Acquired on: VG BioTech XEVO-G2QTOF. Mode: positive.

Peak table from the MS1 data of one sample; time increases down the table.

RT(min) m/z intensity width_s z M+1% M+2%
9.17 279.223 1.5e2 3 - - -
9.17 251.139 1.2e2 4 - - -
9.18 101.069 1.3e2 3 - - -
9.19 142.121 2.3e2 1 - - -
9.19 223.985 1.7e2 2 - - -
9.19 141.984 1.7e2 2 - - -
9.19 149.930 2.3e2 6 - - -
9.19 190.956 1.8e2 2 - - -
9.19 227.202 1.4e2 1 - - -
9.19 102.033 1.2e2 6 - - -
9.20 353.266 2.4e2 1 - - -
9.20 90.511 2.2e2 2 - - -
9.20 151.033 1.1e2 2 - - -
9.22 190.959 1.4e2 3 - - -
9.22 342.303 1.3e2 2 - - -
9.22 223.992 1.2e2 3 - - -
9.22 114.016 1.1e2 2 - - -
9.22 110.021 1.5e2 5 - - -
9.23 227.201 1.0e2 2 - - -
9.23 381.084 1.4e2 2 - - -
9.23 91.497 1.1e2 2 - - -
9.23 94.045 2.1e2 1 - - -
9.24 91.503 2.7e2 6 - - -
9.24 279.233 2.2e2 11 - - -
9.24 335.209 1.2e2 1 - - -
9.24 112.520 3.1e2 2 - - -
9.24 158.958 2.7e2 3 - - -
9.24 131.533 2.0e2 3 - - -
9.24 163.040 1.7e2 5 - - -
9.24 160.095 1.6e2 1 - - -
9.24 449.101 1.1e2 2 - - -
9.25 156.989 1.4e2 3 - - -
9.25 255.224 1.2e2 2 - - -
9.25 141.982 2.2e2 3 - - -
9.25 113.016 2.9e2 3 - - -
9.25 188.958 1.7e2 2 - - -
9.25 148.062 1.5e2 3 - - -
9.26 140.995 2.4e2 5 - - -
9.26 147.932 1.4e2 2 - - -
9.26 227.205 1.1e2 2 - - -
9.26 169.975 1.3e2 1 - - -
9.26 101.068 1.3e2 2 - - -
9.27 130.049 2.3e2 3 - - -
9.27 94.044 1.8e2 1 - - -
9.27 132.530 1.1e2 4 - - -
9.27 163.036 2.4e2 2 - - -
9.27 251.137 1.7e2 2 - - -
9.28 171.150 1.6e2 3 - - -
9.28 223.987 1.3e2 2 - - -
9.28 112.520 2.3e2 5 - - -
9.28 182.960 1.4e2 4 - - -
9.29 153.126 1.3e2 4 - - -
9.29 284.910 1.1e2 4 - - -
9.29 479.301 2.2e2 4 - - -
9.29 190.959 2.2e2 4 - - -
9.31 186.981 3.3e2 6 - - -
9.31 255.231 2.3e2 3 - - -
9.31 281.245 2.1e2 3 - - -
9.31 241.217 1.4e2 5 - - -
9.32 160.095 1.2e2 5 - - -
9.33 90.503 2.6e2 4 - - -
9.33 112.515 1.5e2 5 - - -
9.33 311.262 1.2e2 4 - - -
9.33 186.983 2.1e2 2 - - -
9.34 113.018 2.9e2 4 - - -
9.34 147.075 1.1e2 2 - - -
9.34 158.962 2.7e2 2 - - -
9.34 148.062 1.6e2 1 - - -
9.34 115.965 1.0e2 3 - - -
9.35 131.533 2.2e2 2 - - -
9.35 147.933 2.0e2 2 - - -
9.35 101.072 1.5e2 2 - - -
9.35 283.226 1.2e2 2 - - -
9.35 156.992 1.6e2 3 - - -
9.35 326.384 1.3e2 2 - - -
9.36 297.245 1.8e2 1 - - -
9.36 142.122 1.7e2 6 - - -
9.36 160.982 1.7e2 2 - - -
9.36 186.975 1.2e2 4 - - -
9.36 141.981 1.8e2 2 - - -
9.36 297.239 1.2e2 4 - - -
9.36 188.960 1.9e2 5 - - -
9.36 102.034 1.2e2 2 - - -
9.37 113.015 2.6e2 4 - - -
9.37 353.263 1.3e2 3 - - -
9.37 158.966 1.4e2 1 - - -
9.37 353.206 1.2e2 3 - - -
9.38 131.535 2.0e2 1 - - -
9.38 148.059 1.2e2 2 - - -
9.38 151.035 1.6e2 2 - - -
9.39 94.043 1.3e2 1 - - -
9.39 112.518 3.3e2 4 - - -
9.39 326.374 1.2e2 3 - - -
9.40 171.150 2.0e2 2 - - -
9.40 160.095 1.1e2 1 - - -
9.40 335.195 1.6e2 2 - - -
9.40 176.091 1.2e2 2 - - -
9.41 223.993 1.7e2 2 - - -
9.41 326.385 1.1e2 2 - - -
9.41 114.017 1.2e2 2 - - -
9.42 108.021 1.3e2 1 - - -
9.42 195.992 1.2e2 4 - - -
9.42 110.019 2.3e2 5 - - -
9.42 147.929 2.4e2 1 - - -
9.42 190.961 1.4e2 4 - - -
9.43 131.535 1.3e2 3 - - -
9.43 297.240 1.2e2 1 - - -
9.43 147.933 1.2e2 7 - - -
9.44 281.242 2.0e2 1 - - -
9.44 141.986 1.6e2 4 - - -
9.44 176.091 1.5e2 4 - - -
9.44 284.912 1.6e2 3 - - -
9.44 153.125 1.4e2 5 - - -
9.44 163.039 1.8e2 2 - - -
9.45 297.247 1.3e2 4 - - -
9.45 140.999 1.2e2 3 - - -
9.46 188.957 2.1e2 8 - - -
9.46 148.061 1.4e2 2 - - -
9.46 224.162 1.1e2 3 - - -
9.46 186.984 2.5e2 4 - - -
9.46 130.047 2.0e2 3 - - -
9.48 94.045 2.0e2 2 - - -
9.48 109.522 1.2e2 3 - - -
9.49 141.982 2.6e2 3 - - -
9.50 284.911 1.5e2 2 - - -
9.50 90.504 3.5e2 2 - - -
9.50 279.233 3.2e2 3 - - -
9.50 223.989 2.5e2 5 - - -
9.50 156.990 2.2e2 4 - - -
9.50 151.035 2.0e2 3 - - -
9.50 149.931 1.4e2 2 - - -
9.51 142.126 1.4e2 6 - - -
9.51 255.229 2.1e2 6 - - -
9.51 165.982 1.5e2 1 - - -
9.52 110.023 2.1e2 2 - - -
9.52 131.532 1.9e2 6 - - -
9.52 130.965 1.2e2 1 - - -
9.53 281.249 1.7e2 5 - - -
9.53 355.101 1.3e2 3 - - -
9.53 143.957 1.2e2 2 - - -
9.53 279.228 3.2e2 2 - - -
9.53 101.072 1.8e2 1 - - -
9.53 99.512 1.2e2 2 - - -
9.54 163.035 2.1e2 1 - - -
9.54 182.958 2.0e2 2 - - -
9.54 227.199 1.1e2 3 - - -
9.54 297.246 1.8e2 3 - - -
9.54 182.963 1.3e2 2 - - -
9.54 153.130 1.0e2 2 - - -
9.55 163.038 2.5e2 1 - - -
9.55 112.523 1.2e2 2 - - -
9.55 153.123 1.3e2 2 - - -
9.56 279.232 3.4e2 3 1 24 -
9.56 140.991 1.2e2 2 - - -
9.56 142.127 1.6e2 2 - - -
9.57 91.503 3.0e2 6 - - -
9.57 142.123 2.5e2 7 - - -
9.57 149.930 1.8e2 1 - - -
9.57 130.046 1.3e2 4 - - -
9.58 131.535 1.5e2 4 - - -
9.58 156.986 1.4e2 1 - - -
9.58 115.963 1.1e2 1 - - -
9.58 158.961 2.2e2 2 - - -
9.58 186.988 1.3e2 1 - - -
9.58 213.185 1.3e2 2 - - -
9.59 156.990 2.1e2 3 - - -
9.59 190.958 1.7e2 4 - - -
9.59 186.958 1.3e2 1 - - -
9.59 188.953 1.9e2 3 - - -
9.59 140.994 1.8e2 2 - - -
9.60 281.245 2.7e2 1 - - -
9.60 176.092 1.4e2 5 - - -
9.60 90.510 2.3e2 2 - - -
9.60 147.932 2.0e2 4 - - -
9.61 130.050 2.1e2 2 - - -
9.61 279.228 2.1e2 2 - - -
9.61 381.077 1.2e2 4 - - -
9.61 251.136 1.3e2 4 - - -
9.62 281.239 1.4e2 1 - - -
9.62 114.015 1.1e2 5 - - -
9.63 113.019 1.5e2 3 - - -
9.63 158.960 1.5e2 4 - - -
9.63 101.073 1.1e2 3 - - -
9.66 110.019 2.2e2 3 - - -
9.66 94.043 1.6e2 2 - - -
9.66 283.263 1.6e2 6 - - -
9.67 142.124 1.5e2 2 - - -
9.67 85.076 1.2e2 1 - - -
9.67 255.232 2.7e2 5 - - -
9.67 131.532 1.9e2 1 - - -
9.67 295.231 1.2e2 2 - - -
9.68 165.983 1.2e2 1 - - -
9.68 297.239 1.0e2 3 - - -
9.68 163.033 1.6e2 1 - - -
9.68 253.214 1.3e2 2 - - -
9.68 90.511 1.5e2 2 - - -
9.69 182.962 1.5e2 4 - - -
9.69 131.535 1.1e2 2 - - -
9.69 113.016 3.1e2 6 - - -
9.69 255.227 2.7e2 1 - - -
9.69 279.231 1.4e2 1 - - -
9.69 156.988 1.7e2 1 - - -
9.70 190.956 2.6e2 2 - - -
9.70 335.194 1.4e2 3 - - -
9.70 147.928 2.1e2 2 - - -
9.70 251.140 1.4e2 1 - - -
9.71 142.989 1.4e2 4 - - -
9.71 153.124 1.2e2 3 - - -
9.71 141.987 1.1e2 1 - - -
9.71 165.980 1.0e2 2 - - -
9.72 131.532 1.9e2 3 - - -
9.72 158.964 1.6e2 2 - - -
9.72 449.106 1.4e2 2 - - -
9.73 143.959 1.0e2 1 - - -
9.74 141.981 2.0e2 2 - - -
9.74 140.995 2.9e2 6 - - -
9.74 147.931 2.5e2 2 - - -
9.75 101.068 1.4e2 3 - - -
9.75 188.978 1.1e2 1 - - -
9.75 195.994 1.4e2 4 - - -
9.75 140.999 1.3e2 2 - - -
9.75 114.018 1.1e2 2 - - -
9.76 142.123 2.0e2 1 - - -
9.76 255.231 2.9e2 5 - - -
9.76 381.073 1.4e2 3 - - -
9.77 139.983 1.9e2 1 - - -
9.77 297.244 1.1e2 3 - - -
9.77 156.992 1.5e2 2 - - -
9.77 143.960 1.4e2 2 - - -
9.77 190.959 2.1e2 8 - - -
9.77 176.092 1.3e2 8 - - -
9.77 132.531 1.1e2 1 - - -
9.78 139.996 1.1e2 1 - - -
9.79 91.501 2.2e2 4 - - -
9.79 281.245 1.9e2 1 - - -
9.79 149.930 1.4e2 9 - - -
9.79 188.958 2.8e2 4 - - -
9.79 279.230 2.3e2 3 - - -
9.79 281.251 1.7e2 3 - - -
9.79 101.069 1.5e2 1 - - -
9.80 182.960 2.4e2 2 - - -
9.80 142.992 1.5e2 1 - - -
9.80 141.983 1.9e2 4 - - -
9.80 241.210 1.4e2 3 - - -
9.81 91.504 2.7e2 6 - - -
9.81 148.059 2.0e2 7 - - -
9.81 149.926 1.4e2 3 - - -
9.83 109.521 1.7e2 4 - - -
9.83 176.087 1.5e2 5 - - -
9.83 114.015 1.4e2 2 - - -
9.84 171.149 1.1e2 4 - - -
9.85 160.096 1.5e2 4 - - -
9.85 94.043 1.3e2 2 - - -
9.85 130.052 2.2e2 2 - - -
9.86 497.330 1.6e2 1 - - -
9.86 381.076 1.5e2 1 - - -
9.87 497.345 2.4e2 4 - - -
9.87 131.531 2.2e2 5 - - -
9.87 195.992 1.5e2 1 - - -
9.88 156.992 2.1e2 4 - - -
9.88 151.036 1.3e2 3 - - -
9.88 114.015 1.3e2 1 - - -
9.88 131.536 1.8e2 2 - - -
9.88 101.072 1.2e2 2 - - -
9.88 187.987 1.1e2 2 - - -
9.89 142.121 1.9e2 2 - - -
9.89 297.239 1.4e2 2 - - -
9.89 94.045 1.2e2 4 - - -
9.89 523.363 1.1e2 2 - - -
9.89 251.141 1.5e2 3 - - -
9.89 182.959 1.2e2 9 - - -
9.90 255.232 2.8e2 5 - - -
9.90 224.168 1.5e2 2 - - -
9.90 176.088 1.5e2 4 - - -
9.90 143.958 1.1e2 3 - - -
9.90 158.958 1.7e2 2 - - -
9.90 132.530 1.0e2 8 - - -
9.91 163.037 2.7e2 3 - - -
9.91 148.060 1.3e2 2 - - -
9.91 153.125 1.1e2 2 - - -
9.92 381.073 1.3e2 2 - - -
9.92 158.962 1.7e2 5 - - -
9.92 281.245 1.6e2 1 - - -
9.92 130.049 2.8e2 7 - - -
9.92 99.513 1.9e2 1 - - -
9.92 112.521 1.6e2 2 - - -
9.92 147.931 1.5e2 4 - - -
9.93 160.096 2.3e2 2 - - -
9.93 188.959 2.1e2 1 - - -
9.93 156.989 1.6e2 2 - - -
9.93 255.229 2.3e2 1 - - -
9.93 279.232 1.7e2 2 - - -
9.93 147.075 1.4e2 3 - - -
9.93 185.989 1.1e2 2 - - -
9.93 148.063 1.9e2 1 - - -
9.93 140.994 1.8e2 3 - - -
9.93 190.955 1.4e2 3 - - -
9.93 110.023 1.0e2 3 - - -
9.94 149.931 1.7e2 2 - - -
9.94 156.993 1.6e2 3 - - -
9.95 131.535 1.5e2 2 - - -
9.95 142.125 1.8e2 2 - - -
9.95 109.522 1.4e2 4 - - -
9.95 354.404 1.1e2 1 - - -
9.96 281.249 2.3e2 1 - - -
9.96 91.504 2.5e2 5 - - -
9.97 141.980 2.1e2 3 - - -
9.97 223.989 2.1e2 3 - - -
9.97 94.045 1.7e2 6 - - -
9.97 140.996 1.7e2 4 - - -
9.97 140.989 1.3e2 3 - - -
9.98 142.119 1.3e2 4 - - -
9.98 149.931 1.3e2 3 - - -
9.98 381.080 1.3e2 3 - - -
9.98 449.100 1.2e2 4 - - -
10.00 255.234 2.4e2 3 - - -
10.00 94.043 2.2e2 5 - - -
10.00 99.512 1.1e2 2 - - -
10.01 112.521 2.0e2 3 - - -
10.01 114.015 1.5e2 3 - - -
10.01 101.071 1.5e2 3 - - -
10.01 176.091 1.6e2 6 - - -
10.01 187.989 1.2e2 4 - - -
10.02 279.231 2.8e2 2 - - -
10.02 85.076 1.1e2 2 - - -
10.02 131.532 3.1e2 1 - - -
10.02 283.263 2.7e2 4 - - -
10.02 148.063 1.6e2 4 - - -
10.03 186.981 3.6e2 2 - - -
10.03 147.932 1.6e2 8 - - -
10.03 140.994 1.3e2 1 - - -
10.03 131.535 2.1e2 2 - - -
10.03 297.242 1.5e2 1 - - -
10.03 150.026 1.4e2 2 - - -
10.04 109.521 1.1e2 2 - - -
10.04 130.051 2.3e2 3 - - -
10.04 279.158 2.3e2 3 - - -
10.04 156.989 2.0e2 3 - - -
10.04 317.116 1.5e2 2 - - -
10.05 142.123 2.6e2 2 - - -
10.05 148.060 2.2e2 2 - - -
10.05 188.957 1.9e2 2 - - -
10.05 381.078 1.6e2 1 - - -
10.05 158.987 1.1e2 2 - - -
10.05 251.186 1.0e2 2 - - -
10.06 149.934 1.2e2 1 - - -
10.07 279.235 1.7e2 6 - - -
10.07 142.991 1.4e2 1 - - -
10.07 101.071 1.4e2 2 - - -
10.07 160.984 1.1e2 2 - - -
10.07 279.156 3.3e2 2 - - -
10.07 160.093 1.2e2 2 - - -
10.07 171.147 1.1e2 3 - - -
10.07 131.533 3.0e2 2 - - -
10.07 110.018 2.5e2 4 - - -
10.08 190.958 1.8e2 3 - - -
10.08 522.352 1.8e2 2 1 40 -
10.08 276.053 1.6e2 2 - - -
10.08 297.243 1.1e2 2 - - -
10.08 99.511 1.1e2 3 - - -
10.08 283.261 2.8e2 3 - - -
10.08 284.910 2.2e2 3 - - -
10.08 281.244 1.4e2 2 - - -
10.08 176.952 1.0e2 3 - - -
10.09 140.995 2.1e2 5 - - -
10.09 151.038 1.3e2 1 - - -
10.09 101.073 1.6e2 1 - - -
10.09 182.960 1.5e2 3 - - -
10.09 149.933 1.4e2 2 - - -
10.09 223.981 1.4e2 2 - - -
10.09 381.091 1.1e2 3 - - -
10.10 279.234 1.9e2 3 - - -
10.10 110.020 1.8e2 4 - - -
10.10 449.107 1.2e2 2 - - -
10.11 381.085 1.4e2 2 - - -
10.11 148.062 1.4e2 2 - - -
10.11 160.095 2.0e2 5 - - -
10.11 160.982 1.5e2 2 - - -
10.11 522.359 1.1e2 2 - - -
10.12 140.998 2.0e2 2 - - -
10.12 150.027 1.3e2 3 - - -
10.12 281.249 1.3e2 2 - - -
10.12 355.109 1.3e2 2 - - -
10.12 449.114 1.3e2 3 - - -
10.13 176.092 2.4e2 3 - - -
10.13 251.135 1.3e2 1 - - -
10.13 171.147 1.1e2 2 - - -
10.14 223.990 2.5e2 4 - - -
10.14 141.982 2.0e2 5 - - -
10.14 158.962 1.8e2 3 - - -
10.14 281.243 1.1e2 3 - - -
10.15 297.245 1.7e2 2 - - -
10.15 102.033 1.0e2 6 - - -
10.15 140.992 1.9e2 3 - - -
10.15 648.218 1.0e2 3 - - -
10.15 91.503 2.9e2 7 - - -
10.15 156.992 2.3e2 2 - - -
10.15 190.962 1.5e2 4 - - -
10.18 113.016 3.3e2 12 - - -
10.18 140.996 2.2e2 4 - - -
